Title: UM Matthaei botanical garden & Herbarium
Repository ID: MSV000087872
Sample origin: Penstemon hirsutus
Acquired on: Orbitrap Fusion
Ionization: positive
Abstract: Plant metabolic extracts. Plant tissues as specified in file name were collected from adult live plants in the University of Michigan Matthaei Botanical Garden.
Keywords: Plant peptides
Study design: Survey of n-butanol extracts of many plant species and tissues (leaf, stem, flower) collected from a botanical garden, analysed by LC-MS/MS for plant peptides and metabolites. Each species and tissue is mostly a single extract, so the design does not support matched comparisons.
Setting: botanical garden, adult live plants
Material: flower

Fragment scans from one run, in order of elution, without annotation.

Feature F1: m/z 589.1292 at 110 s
       MZ         I
   53.905       235
   63.041       245
  152.083       322
  158.997       506
  170.997       524
  189.007       401
  219.019       522
  237.028       495
  279.039       460
  288.685       378
  291.039      5947
  309.049     10000
  321.051      1022
  351.062      1854
  363.060      4326
  381.071      5894
  423.080      2169
  453.092       427
  463.449       372
  543.122      1036
  556.072       404

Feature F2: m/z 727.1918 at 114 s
       MZ         I
   76.077       118
   82.918       166
   88.022       128
  119.985       153
  129.046       133
  153.016      1332
  163.162       136
  173.905       134
  185.042      1531
  258.301       131
  264.996       128
  267.721       152
  269.064       353
  271.278       200
  297.058       517
  315.069      1608
  334.329       420
  334.366       139
  334.390       180
  343.064       263
  375.090     10000

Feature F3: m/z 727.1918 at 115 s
       MZ         I
  112.983       383
  153.016      1495
  153.027       364
  163.009       329
  163.982       393
  185.042      1069
  269.064       636
  297.057       654
  315.069      1957
  353.019       416
  375.090     10000
  521.175       420
  523.428       379
  539.548       464
  649.959       425

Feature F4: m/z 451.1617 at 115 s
       MZ         I
  104.107       582
  136.062      1987
  184.064     10000
  268.104      1995
  334.305       250
  334.345       229
  343.144       104
  405.144       224

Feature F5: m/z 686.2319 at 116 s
       MZ         I
   85.029       461
  120.124       301
  123.044       356
  127.039       379
  136.076      2512
  162.986       308
  163.039       526
  165.055      4656
  178.086       483
  181.049       328
  181.086       370
  182.081     10000
  197.076       306
  279.237       285
  405.737       326
  541.562       307

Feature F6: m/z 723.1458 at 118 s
       MZ         I
   85.029       193
   98.976       424
  122.104       189
  143.002       391
  158.997       219
  161.012       473
  163.039       209
  177.007       268
  201.007       639
  218.997       299
  219.018      3232
  237.029      2502
  255.018       374
  261.027       208
  273.028       432
  297.027       249
  323.044       251
  333.029       449
  351.039       309
  363.038       388
  381.050      3269
  399.060     10000
  417.071       347
  441.074       447
  543.105       376
  561.092       610
  653.851       238
  723.143       321

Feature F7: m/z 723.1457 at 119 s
       MZ         I
   98.976       359
  116.986       167
  143.002       491
  158.997       188
  161.012       685
  170.997       194
  177.007       204
  182.996       260
  189.008       194
  201.007       627
  218.997       179
  219.018      2939
  237.028      2834
  255.018       359
  273.028       457
  297.028       504
  321.030       305
  323.044       190
  333.028       611
  339.041       175
  341.055       303
  363.042       396
  381.049      4238
  399.060     10000
  417.070       285
  543.103       367
  561.094       736
  723.146       282

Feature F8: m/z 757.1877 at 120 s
       MZ         I
   55.920       449
   60.962       463
   87.886       519
  112.969       600
  219.018      1649
  237.028       956
  238.794       646
  269.070       778
  271.049      1505
  289.060      1169
  295.049      2971
  313.060      7031
  325.061       570
  331.070      3955
  343.071      1031
  355.070     10000
  371.105       754
  373.082      1865
  381.049      3616
  399.060      9292
  415.091      1538
  433.102      1594
  437.940       629
  441.070      2119
  577.128      2808
  595.131      2693
  757.184      2172

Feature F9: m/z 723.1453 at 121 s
       MZ         I
   98.976       274
  143.002       412
  158.996       150
  161.012       613
  177.007       188
  182.997       253
  201.007       504
  219.018      3201
  237.028      3110
  255.017       300
  255.039       142
  273.029       429
  297.028       341
  315.016       135
  321.027       319
  323.044       316
  333.029       634
  339.040       159
  341.055       257
  351.039       240
  363.034       340
  381.050      4297
  399.060     10000
  417.071       264
  422.077       338
  543.101       403
  561.091       806
  723.146       289

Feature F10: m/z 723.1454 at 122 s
       MZ         I
   98.976       286
  143.002       507
  158.997       253
  161.012       618
  170.997       161
  177.008       236
  182.997       163
  201.007       600
  219.018      3333
  237.028      2642
  255.017       347
  273.029       407
  279.017       150
  297.029       411
  321.027       251
  323.044       277
  333.029       679
  339.040       176
  341.055       221
  351.039       243
  363.041       337
  381.049      4431
  399.060     10000
  417.070       281
  422.075       235
  543.101       457
  561.091       844
  723.140       258

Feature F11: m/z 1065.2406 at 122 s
       MZ         I
   82.901       197
  143.002       185
  161.013       194
  201.007       401
  203.768       177
  219.017      1515
  237.028      1162
  273.030       257
  297.025       205
  323.043       370
  333.029       515
  334.301       309
  334.335       395
  363.038       426
  381.049      3271
  399.060     10000
  417.071       292
  422.077       201
  456.442       183
  530.083       194
  543.102       736
  552.099       229
  561.089      1943
  631.208       210
  723.145      3904
  746.102       317

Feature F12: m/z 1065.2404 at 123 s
       MZ         I
  143.002       264
  161.012       205
  189.083       189
  201.007       403
  219.018      1790
  220.979       234
  231.820       186
  237.028      1406
  297.030       291
  323.044       240
  333.027       585
  363.036       257
  381.050      4170
  399.060     10000
  417.074       367
  422.076       218
  532.219       178
  543.103       963
  552.096       310
  561.091      2067
  672.152       201
  723.146      4453

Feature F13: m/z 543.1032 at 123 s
       MZ         I
   63.022       264
   85.029       608
  143.002       341
  158.997       934
  163.040       306
  170.996       309
  177.007       277
  201.007       754
  203.188       284
  207.912       302
  219.018      3479
  237.029      2800
  261.028       367
  273.029       482
  297.029       855
  334.311       420
  334.346       588
  363.062      2010
  381.047      4883
  399.060     10000
  422.079       617
  538.242       285
  543.101      4287

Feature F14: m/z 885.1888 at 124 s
       MZ         I
   82.914       507
  106.147       629
  113.865       543
  123.911       516
  149.159       541
  158.997       588
  163.039      1354
  219.018      1844
  221.780       618
  237.029      1123
  276.979      1368
  300.975       576
  325.092       706
  334.225      1123
  334.260       959
  337.002      1390
  363.060      1220
  379.012      1083
  381.052      2114
  397.022      5513
  399.061      6587
  415.031      1099
  423.037      1185
  543.102     10000
  559.056       786
  561.108       878
  723.141      1555
  746.214       984

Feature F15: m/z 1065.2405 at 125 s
       MZ         I
  143.002       242
  161.012       211
  186.968       148
  201.008       376
  219.018      1560
  237.029      1606
  273.028       222
  309.031       167
  321.026       246
  323.043       183
  333.028       406
  381.050      3928
  399.060     10000
  417.070       467
  422.074       271
  543.102       699
  552.095       397
  561.091      1731
  577.101       151
  723.144      4417
  786.124       174
  887.436       167

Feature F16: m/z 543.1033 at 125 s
       MZ         I
   82.901       139
   85.029       188
   98.976       233
  112.924       155
  143.002       241
  158.996       447
  161.014       153
  163.039       198
  181.086       211
  185.011       154
  201.007       273
  219.017      1935
  237.029      1292
  297.028       451
  333.028       277
  334.288       201
  334.322       213
  351.040       221
  363.060      1307
  381.047      3838
  399.060     10000
  417.065       199
  422.074       286
  543.101      6631

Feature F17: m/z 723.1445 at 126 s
       MZ         I
   98.974       235
  143.002       436
  158.997       263
  161.012       526
  177.007       237
  182.997       166
  189.005       142
  201.007       632
  219.018      3435
  237.028      2705
  255.016       398
  273.028       390
  297.029       473
  315.018       157
  321.027       327
  323.044       300
  333.028       627
  339.039       216
  341.053       228
  351.039       283
  363.034       409
  381.049      5337
  399.060     10000
  417.071       348
  422.075       184
  543.102       436
  561.092       822
  723.139       252

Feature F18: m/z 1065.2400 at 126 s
       MZ         I
   83.933       162
   84.065       154
  201.007       375
  219.018      1667
  237.028      1216
  255.017       190
  273.029       286
  297.028       205
  321.029       182
  333.028       245
  339.038       169
  341.056       162
  381.049      3918
  399.060     10000
  417.071       246
  543.103       548
  552.097       279
  561.091      1700
  566.697       195
  723.144      4185
  747.425       236

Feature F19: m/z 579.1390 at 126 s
       MZ         I
   65.002       444
  112.900       557
  117.005       542
  201.007       594
  219.018      3430
  220.106       577
  237.028      2004
  255.054      1072
  287.044       706
  359.840       547
  363.039       737
  381.049      3679
  399.060     10000
  399.105       732
  417.085      2954
  435.097      2147
  525.408       560
  560.642       539
  579.134      2917

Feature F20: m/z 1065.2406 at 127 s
       MZ         I
  137.165       285
  201.008       455
  219.017      1404
  237.028      1302
  255.018       398
  334.268       369
  334.304       825
  334.339       511
  381.049      3625
  399.060     10000
  422.191       345
  543.103       684
  550.040       356
  552.090       341
  561.089      1777
  723.146      4470
  746.214       562
  963.344       372

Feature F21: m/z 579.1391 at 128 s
       MZ         I
   52.962       490
   82.900       925
  158.930       662
  219.018      2751
  237.028      1516
  273.065       756
  297.028       710
  298.877       760
  333.028       779
  334.305      1765
  334.342      1118
  381.049      3733
  399.060     10000
  417.086      2338
  435.096      1404
  579.140      2100

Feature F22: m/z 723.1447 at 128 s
       MZ         I
   98.976       340
  116.986       156
  143.002       427
  158.997       191
  161.012       578
  170.996       163
  177.007       196
  201.007       743
  219.018      3210
  237.028      2869
  255.018       421
  273.029       413
  297.029       414
  321.028       362
  323.045       346
  333.028       719
  339.038       231
  341.054       306
  351.038       293
  363.035       492
  381.049      4434
  399.060     10000
  417.072       320
  422.076       291
  543.103       340
  552.097       141
  561.093       802
  723.145       319

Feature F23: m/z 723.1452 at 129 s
       MZ         I
   82.911       229
   98.976       178
  143.002       450
  158.997       214
  161.012       520
  170.997       177
  177.008       229
  189.008       281
  201.007       507
  219.018      3210
  237.028      2396
  255.018       418
  273.028       359
  279.018       262
  321.026       299
  333.030       765
  334.263       325
  334.303       681
  341.055       208
  351.038       256
  363.039       270
  381.049      4917
  399.060     10000
  417.073       272
  422.074       282
  448.212       202
  561.092       797
  723.149       214

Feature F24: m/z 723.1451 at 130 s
       MZ         I
  113.880       238
  143.002       413
  161.013       501
  177.007       467
  201.007       540
  219.018      3096
  237.028      2559
  255.016       490
  273.028       526
  297.027       380
  323.047       270
  333.030       437
  334.294      1237
  334.356       268
  381.050      3877
  398.388       263
  399.060     10000
  399.112       594
  561.095       733
  723.139       446

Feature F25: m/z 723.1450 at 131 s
       MZ         I
   66.919       296
   68.944       381
  201.008       636
  219.017      3347
  237.028      2583
  333.026       972
  334.280       779
  334.320      1100
  334.352       521
  339.039       450
  359.889       501
  363.040       460
  381.050      4304
  399.060     10000
  451.929       491
  561.097       676
  670.531       458

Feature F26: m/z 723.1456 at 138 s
       MZ         I
   53.980       215
   62.907       245
   98.976       419
  123.849       237
  143.002       349
  161.013       464
  189.007       308
  189.862       229
  201.007       780
  219.018      3257
  237.028      2421
  273.028       422
  297.029       287
  323.046       332
  333.028       637
  339.043       277
  353.396       221
  363.038       402
  381.049      3491
  399.060     10000
  399.112       548
  561.092       677
  655.774       292
  723.146       415

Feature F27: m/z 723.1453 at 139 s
       MZ         I
   98.976       306
  143.002       791
  158.997       237
  161.012       434
  177.008       235
  189.008       230
  201.007       508
  219.018      3042
  237.008       260
  237.029      2615
  255.018       385
  273.028       435
  297.028       485
  321.031       255
  333.027       901
  334.282       383
  334.321       538
  341.054       220
  351.037       212
  363.039       403
  381.050      4058
  399.060     10000
  417.070       303
  422.078       225
  422.212       273
  471.143       219
  543.105       295
  561.091       788

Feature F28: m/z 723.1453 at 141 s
       MZ         I
   98.976       250
  143.001       283
  158.996       290
  161.012       435
  177.007       522
  182.997       254
  201.008       564
  219.018      3076
  237.028      2610
  255.018       344
  273.028       291
  297.029       336
  321.028       262
  323.045       273
  333.028       626
  334.269       409
  334.312       319
  334.345       239
  341.057       287
  351.041       294
  363.040       517
  381.050      4331
  399.060     10000
  519.218       239
  543.099       297
  550.011       243
  561.090       873
  723.149       357

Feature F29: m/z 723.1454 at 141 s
       MZ         I
   59.891       167
   60.080       171
   64.979       182
   98.976       283
  143.002       412
  158.998       184
  161.012       393
  177.008       266
  182.996       215
  201.008       695
  219.018      2822
  237.006       322
  237.028      3162
  273.028       404
  297.030       339
  321.029       229
  323.042       337
  333.028       811
  334.268       635
  334.310       446
  339.039       209
  363.041       325
  381.049      4106
  399.060     10000
  417.069       334
  543.110       236
  561.091       780
  670.525       298

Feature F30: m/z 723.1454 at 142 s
       MZ         I
   82.927       296
  143.002       369
  161.012       505
  201.007       533
  210.162       275
  219.018      3430
  237.006       475
  237.028      2944
  255.017       320
  273.032       346
  297.029       362
  321.030       399
  333.028       488
  334.244       360
  334.285       946
  339.037       280
  351.038       422
  363.039       518
  381.050      4548
  397.029       264
  397.102       288
  399.060     10000
  417.070       310
  422.146       325
  528.692       289
  543.102       534
  561.090       598
  723.148       455
